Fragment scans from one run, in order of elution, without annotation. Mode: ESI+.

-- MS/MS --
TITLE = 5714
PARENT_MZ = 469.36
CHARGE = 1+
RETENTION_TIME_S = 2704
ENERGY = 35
#mass	Intensity
187.23	0.17
235.15	1.00
276.39	0.13
289.21	0.16
297.19	0.37
309.32	0.15
337.22	0.16
355.28	0.14
357.06	0.34
371.18	0.15
377.96	0.13
379.36	0.18
380.42	0.25
381.28	0.67
382.22	0.43
387.05	0.39
387.94	0.27
406.89	0.50
408.98	0.21
413.33	0.18
417.08	0.13
423.12	0.14
424.44	0.26
425.09	0.47
427.03	0.23
427.85	0.14
429.63	0.14
433.27	0.15
444.43	0.17
450.03	0.33
451.21	0.81
452.32	0.34
453.48	0.24
459.10	0.15
459.97	0.33
460.75	0.17

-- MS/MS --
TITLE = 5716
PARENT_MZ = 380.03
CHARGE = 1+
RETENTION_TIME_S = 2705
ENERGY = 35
#mass	Intensity
310.00	0.22
311.02	0.46
311.97	1.00
313.01	0.15

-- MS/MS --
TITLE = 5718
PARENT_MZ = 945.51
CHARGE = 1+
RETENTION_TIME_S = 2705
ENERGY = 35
#mass	Intensity
365.07	0.07
381.36	0.07
403.33	0.08
421.37	0.91
423.34	0.14
439.20	1.00
440.29	0.13
441.36	0.04
457.15	0.20
535.22	0.10
553.17	0.15
570.75	0.05
571.42	0.20
579.23	0.19
581.37	0.06
589.10	0.07
597.14	0.67
598.19	0.09
615.12	0.88
616.22	0.12
633.22	0.09
729.20	0.11
747.18	0.09
764.78	0.14

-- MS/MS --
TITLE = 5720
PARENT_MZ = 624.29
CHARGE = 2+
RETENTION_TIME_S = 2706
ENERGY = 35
#mass	Intensity
290.17	0.14
295.06	0.06
299.15	0.17
307.77	0.09
370.94	0.08
378.01	0.04
379.93	0.30
387.02	0.33
388.72	0.16
395.89	0.20
454.84	0.07
458.93	0.06
461.69	0.06
467.83	1.00
468.68	0.06
476.81	0.41
542.76	0.33
557.83	0.08
579.15	0.06
597.07	0.09
605.23	0.04
607.24	0.05
758.96	0.07
777.16	0.22
791.21	0.05
953.01	0.29

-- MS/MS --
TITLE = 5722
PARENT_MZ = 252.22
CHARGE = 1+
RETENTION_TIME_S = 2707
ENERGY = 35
#mass	Intensity
207.05	1.00
208.22	0.08

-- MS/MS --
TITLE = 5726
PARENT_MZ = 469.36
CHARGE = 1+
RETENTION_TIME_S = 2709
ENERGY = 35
#mass	Intensity
235.29	1.00
237.14	0.15
291.26	0.10
297.17	0.19
307.75	0.10
315.09	0.12
337.27	0.10
380.25	0.10
381.19	0.18
382.50	0.23
387.18	0.17
387.94	0.10
389.27	0.12
406.87	0.55
407.68	0.16
415.78	0.11
421.90	0.20
423.19	0.29
424.28	0.10
425.18	0.47
426.20	0.15
427.31	0.24
433.09	0.15
437.39	0.13
438.35	0.11
440.12	0.10
445.20	0.10
446.32	0.13
450.11	0.10
451.11	0.62
452.17	0.53
452.98	0.37
454.32	0.20
455.37	0.10
458.71	0.12
460.15	0.35

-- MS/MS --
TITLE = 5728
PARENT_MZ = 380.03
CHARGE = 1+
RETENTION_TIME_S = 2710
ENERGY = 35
#mass	Intensity
309.96	0.14
310.93	0.44
311.92	1.00
312.98	0.11

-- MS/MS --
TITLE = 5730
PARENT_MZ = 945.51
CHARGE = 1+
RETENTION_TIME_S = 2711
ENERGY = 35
#mass	Intensity
338.95	0.05
381.39	0.10
403.37	0.10
421.32	0.81
423.43	0.13
439.21	0.88
440.18	0.05
457.22	0.30
535.24	0.11
553.15	0.12
570.69	0.05
571.33	0.18
579.31	0.20
588.89	0.11
597.19	0.67
598.16	0.06
615.20	1.00
616.26	0.05
633.07	0.07
711.25	0.05
729.24	0.08
747.13	0.06
764.78	0.13

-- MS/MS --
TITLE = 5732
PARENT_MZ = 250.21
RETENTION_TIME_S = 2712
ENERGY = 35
#mass	Intensity
101.16	0.06
114.98	0.33
117.01	0.12
172.96	1.00
174.03	0.11
175.00	0.08
231.00	0.04

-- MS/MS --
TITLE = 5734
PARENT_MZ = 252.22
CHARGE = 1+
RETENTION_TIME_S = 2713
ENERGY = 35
#mass	Intensity
207.07	1.00
208.21	0.07

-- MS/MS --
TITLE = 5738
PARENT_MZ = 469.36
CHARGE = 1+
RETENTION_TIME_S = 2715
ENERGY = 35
#mass	Intensity
177.14	0.08
235.18	1.00
237.10	0.14
285.08	0.08
297.19	0.16
309.27	0.12
311.03	0.07
345.02	0.12
357.02	0.10
373.15	0.16
380.75	0.10
382.13	0.17
387.19	0.16
406.78	0.38
410.15	0.07
412.24	0.07
413.17	0.09
415.19	0.11
421.37	0.10
423.12	0.19
425.26	0.29
426.41	0.11
427.31	0.07
427.95	0.16
429.21	0.14
433.04	0.12
436.45	0.14
437.29	0.08
438.09	0.08
449.38	0.18
450.39	0.32
451.24	0.50
452.24	0.68
453.16	0.29
454.94	0.15
460.26	0.07

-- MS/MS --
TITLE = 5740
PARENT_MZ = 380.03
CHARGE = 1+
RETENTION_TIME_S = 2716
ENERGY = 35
#mass	Intensity
310.01	0.29
311.04	0.44
312.00	1.00
312.98	0.12

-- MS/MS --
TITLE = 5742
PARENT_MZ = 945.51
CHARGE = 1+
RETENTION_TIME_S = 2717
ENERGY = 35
#mass	Intensity
403.22	0.08
421.30	0.66
423.38	0.12
439.24	0.70
457.10	0.23
535.13	0.04
553.08	0.13
571.07	0.17
579.27	0.14
588.41	0.06
589.06	0.14
597.12	0.62
614.65	0.07
615.29	1.00
632.99	0.06
693.26	0.04
729.42	0.08
746.80	0.05
747.47	0.06
764.84	0.35
782.86	0.10

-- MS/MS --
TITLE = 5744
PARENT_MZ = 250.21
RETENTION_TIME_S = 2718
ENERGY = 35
#mass	Intensity
101.02	0.05
114.99	0.32
117.14	0.12
172.98	1.00
173.99	0.10
174.92	0.06
231.00	0.05

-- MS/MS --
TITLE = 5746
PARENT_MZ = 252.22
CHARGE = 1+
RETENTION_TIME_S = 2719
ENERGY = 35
#mass	Intensity
207.06	1.00
208.10	0.10

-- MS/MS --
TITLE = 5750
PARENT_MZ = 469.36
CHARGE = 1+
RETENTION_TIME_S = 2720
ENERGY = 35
#mass	Intensity
233.39	0.16
235.21	1.00
237.11	0.14
297.23	0.27
309.26	0.20
315.18	0.10
357.11	0.09
373.01	0.12
380.75	0.12
381.58	0.34
382.67	0.11
387.62	0.12
405.42	0.08
407.42	0.14
421.44	0.09
422.14	0.13
423.24	0.32
424.26	0.16
425.23	0.16
426.71	0.14
427.64	0.10
433.26	0.10
438.04	0.08
438.95	0.20
440.89	0.14
443.39	0.09
444.24	0.16
450.33	0.27
451.26	0.68
452.16	0.37
453.10	0.17
454.05	0.21
455.91	0.09
459.09	0.19
459.97	0.16
461.51	0.10

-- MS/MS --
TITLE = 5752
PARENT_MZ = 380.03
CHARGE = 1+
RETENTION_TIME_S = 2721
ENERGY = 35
#mass	Intensity
309.96	0.20
310.96	0.39
311.95	1.00
313.00	0.13

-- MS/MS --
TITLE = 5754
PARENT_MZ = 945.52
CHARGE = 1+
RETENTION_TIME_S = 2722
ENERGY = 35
#mass	Intensity
381.31	0.04
421.26	0.42
423.39	0.08
439.27	0.53
457.27	0.18
553.14	0.08
571.26	0.15
579.27	0.13
588.89	0.12
597.29	0.49
615.16	1.00
633.00	0.05
711.28	0.04
729.41	0.05
747.07	0.11
764.29	0.12
764.95	0.36
783.12	0.07

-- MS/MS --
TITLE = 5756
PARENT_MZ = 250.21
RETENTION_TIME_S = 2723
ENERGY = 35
#mass	Intensity
100.97	0.05
115.00	0.34
117.08	0.12
172.97	1.00
174.08	0.12
175.11	0.06
230.98	0.05

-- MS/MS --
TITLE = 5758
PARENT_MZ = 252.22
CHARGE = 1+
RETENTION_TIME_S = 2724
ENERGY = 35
#mass	Intensity
207.07	1.00
208.17	0.07

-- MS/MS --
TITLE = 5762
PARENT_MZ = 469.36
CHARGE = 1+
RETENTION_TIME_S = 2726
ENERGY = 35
#mass	Intensity
233.02	0.10
235.21	1.00
237.05	0.10
297.16	0.11
309.21	0.12
337.21	0.12
371.07	0.10
378.60	0.15
380.03	0.11
381.02	0.32
381.83	0.29
387.17	0.12
389.21	0.11
397.21	0.15
406.64	0.10
407.51	0.17
413.14	0.09
422.06	0.09
423.18	0.13
424.20	0.15
425.20	0.28
428.08	0.14
428.96	0.11
432.89	0.11
436.41	0.13
437.32	0.16
439.50	0.13
444.34	0.24
450.07	0.20
451.24	0.43
452.11	0.49
453.37	0.46
454.25	0.10
458.18	0.10
459.30	0.22
460.10	0.16

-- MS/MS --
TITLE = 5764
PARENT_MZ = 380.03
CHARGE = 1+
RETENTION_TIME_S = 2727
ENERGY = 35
#mass	Intensity
309.97	0.16
311.01	0.41
311.97	1.00
313.00	0.12

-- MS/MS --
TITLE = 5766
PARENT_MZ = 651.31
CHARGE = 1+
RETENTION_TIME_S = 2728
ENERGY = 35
#mass	Intensity
436.22	0.05
462.12	0.04
494.20	1.00
495.23	0.26
615.19	0.21
616.24	0.07
619.22	0.24
620.23	0.10
632.20	0.05
633.19	0.07

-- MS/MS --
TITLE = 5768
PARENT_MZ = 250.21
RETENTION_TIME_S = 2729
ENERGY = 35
#mass	Intensity
100.97	0.04
114.98	0.31
117.10	0.12
172.96	1.00
174.01	0.11
174.95	0.06
231.09	0.05

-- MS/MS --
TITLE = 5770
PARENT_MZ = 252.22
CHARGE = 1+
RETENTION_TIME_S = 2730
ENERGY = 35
#mass	Intensity
207.05	1.00
208.14	0.07

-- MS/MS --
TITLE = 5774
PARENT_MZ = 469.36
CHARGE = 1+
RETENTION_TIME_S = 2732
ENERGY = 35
#mass	Intensity
235.29	1.00
289.16	0.16
290.53	0.11
297.16	0.26
309.35	0.12
322.19	0.10
341.14	0.13
357.08	0.27
358.15	0.15
363.95	0.11
379.66	0.16
380.91	0.33
381.88	0.27
382.90	0.12
387.70	0.12
407.39	0.12
421.81	0.09
422.85	0.17
424.31	0.17
425.29	0.32
426.37	0.09
427.26	0.16
428.54	0.11
432.30	0.17
433.25	0.13
436.22	0.10
439.17	0.33
444.33	0.13
446.13	0.11
449.81	0.17
450.92	0.37
452.20	0.29
453.46	0.49
456.23	0.09
458.75	0.42
459.90	0.15

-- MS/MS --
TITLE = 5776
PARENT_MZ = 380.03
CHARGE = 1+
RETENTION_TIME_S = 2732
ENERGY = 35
#mass	Intensity
309.99	0.24
310.92	0.43
311.93	1.00
312.88	0.12

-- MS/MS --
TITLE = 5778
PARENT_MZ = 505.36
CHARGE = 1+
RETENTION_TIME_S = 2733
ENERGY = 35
#mass	Intensity
271.25	0.24
297.40	0.12
323.31	0.11
324.29	0.16
326.49	0.11
329.11	0.16
336.23	0.14
337.16	0.15
341.24	0.11
343.30	0.13
345.54	0.16
381.31	0.13
396.82	0.13
399.53	0.12
408.73	0.14
417.02	0.13
427.83	0.11
439.16	0.14
450.23	0.11
456.93	0.12
459.15	1.00
460.20	0.15
463.13	0.17
465.27	0.13
468.27	0.13
469.15	0.15
473.14	0.14
475.58	0.17
477.03	0.12
480.25	0.10
486.11	0.75
487.05	0.84
488.16	0.50
489.14	0.32
492.40	0.14
497.32	0.12

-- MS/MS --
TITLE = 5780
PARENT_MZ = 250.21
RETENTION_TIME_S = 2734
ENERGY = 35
#mass	Intensity
101.04	0.06
114.98	0.31
117.06	0.10
173.02	1.00
174.11	0.10
174.96	0.06
230.98	0.05

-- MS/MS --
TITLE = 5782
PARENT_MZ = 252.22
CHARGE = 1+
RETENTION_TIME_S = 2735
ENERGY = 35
#mass	Intensity
207.02	1.00
208.12	0.09

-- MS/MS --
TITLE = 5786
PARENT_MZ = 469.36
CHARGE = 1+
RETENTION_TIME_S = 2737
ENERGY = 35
#mass	Intensity
235.25	1.00
236.97	0.12
245.12	0.14
259.05	0.11
289.13	0.21
297.11	0.27
333.57	0.12
340.99	0.27
357.16	0.58
360.63	0.12
363.65	0.10
365.28	0.11
376.62	0.14
381.26	0.27
382.24	0.29
388.26	0.11
397.20	0.13
405.28	0.14
406.64	0.11
415.08	0.13
422.38	0.19
423.20	0.20
424.06	0.18
424.98	0.39
427.29	0.18
429.04	0.10
436.91	0.13
437.57	0.15
443.21	0.19
444.59	0.25
450.18	0.16
451.14	0.54
452.42	0.36
453.14	0.57
453.76	0.17
460.76	0.10

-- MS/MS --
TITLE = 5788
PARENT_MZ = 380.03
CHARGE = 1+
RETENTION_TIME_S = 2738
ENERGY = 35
#mass	Intensity
310.07	0.24
311.04	0.38
311.99	1.00
313.00	0.10

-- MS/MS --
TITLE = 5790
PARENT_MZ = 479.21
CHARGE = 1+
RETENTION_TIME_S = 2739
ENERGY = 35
#mass	Intensity
285.15	0.16
303.07	0.06
435.29	0.14
437.95	0.85
438.95	0.13
443.24	0.06
455.63	0.10
461.21	1.00

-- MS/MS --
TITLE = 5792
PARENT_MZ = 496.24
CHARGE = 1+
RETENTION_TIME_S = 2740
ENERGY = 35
#mass	Intensity
285.20	0.07
303.06	0.06
461.18	1.00
478.20	0.07
478.82	0.56

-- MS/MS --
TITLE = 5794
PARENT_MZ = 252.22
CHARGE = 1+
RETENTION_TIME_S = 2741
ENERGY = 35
#mass	Intensity
207.10	1.00
208.11	0.10

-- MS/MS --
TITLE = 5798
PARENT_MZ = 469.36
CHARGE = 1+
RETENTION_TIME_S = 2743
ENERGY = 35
#mass	Intensity
235.30	1.00
237.06	0.14
289.07	0.16
297.27	0.21
307.60	0.15
311.18	0.24
315.02	0.15
357.23	0.21
378.92	0.19
379.73	0.16
381.41	0.17
382.96	0.18
388.21	0.29
415.20	0.18
422.91	0.15
423.82	0.21
425.21	0.57
427.26	0.16
428.11	0.22
429.34	0.15
431.39	0.19
432.98	0.30
436.86	0.16
438.25	0.22
439.20	0.28
445.33	0.22
446.24	0.21
450.20	0.43
451.10	0.57
451.82	0.22
452.62	0.95
453.58	0.51
454.52	0.20
455.27	0.17
458.54	0.39
459.34	0.28

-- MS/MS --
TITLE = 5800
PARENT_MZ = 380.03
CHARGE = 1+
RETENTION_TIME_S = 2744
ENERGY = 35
#mass	Intensity
309.96	0.23
310.95	0.42
311.90	1.00
312.99	0.13

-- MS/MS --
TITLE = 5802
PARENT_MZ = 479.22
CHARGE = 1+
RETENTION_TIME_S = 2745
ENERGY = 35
#mass	Intensity
285.23	0.09
435.22	0.16
437.91	1.00
439.08	0.17
455.52	0.13
461.09	0.63

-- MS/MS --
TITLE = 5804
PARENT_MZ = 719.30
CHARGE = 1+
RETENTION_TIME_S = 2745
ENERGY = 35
#mass	Intensity
219.17	0.05
251.10	0.09
259.21	0.05
279.25	0.11
291.21	0.20
311.16	0.62
323.21	1.00
325.23	0.08
341.07	0.49
389.28	0.05
527.14	0.12
541.20	0.05
557.06	0.04
701.16	0.07

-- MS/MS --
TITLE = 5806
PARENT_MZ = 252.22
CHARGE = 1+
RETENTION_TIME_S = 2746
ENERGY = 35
#mass	Intensity
175.07	0.05
207.07	1.00
208.08	0.09

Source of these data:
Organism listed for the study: Lotus japonicus
MS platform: LTQ-FT (Thermo Fisher Scientific)
Run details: ecotype: MG-20; organism: Lotus japonicus; tissue: stem
Data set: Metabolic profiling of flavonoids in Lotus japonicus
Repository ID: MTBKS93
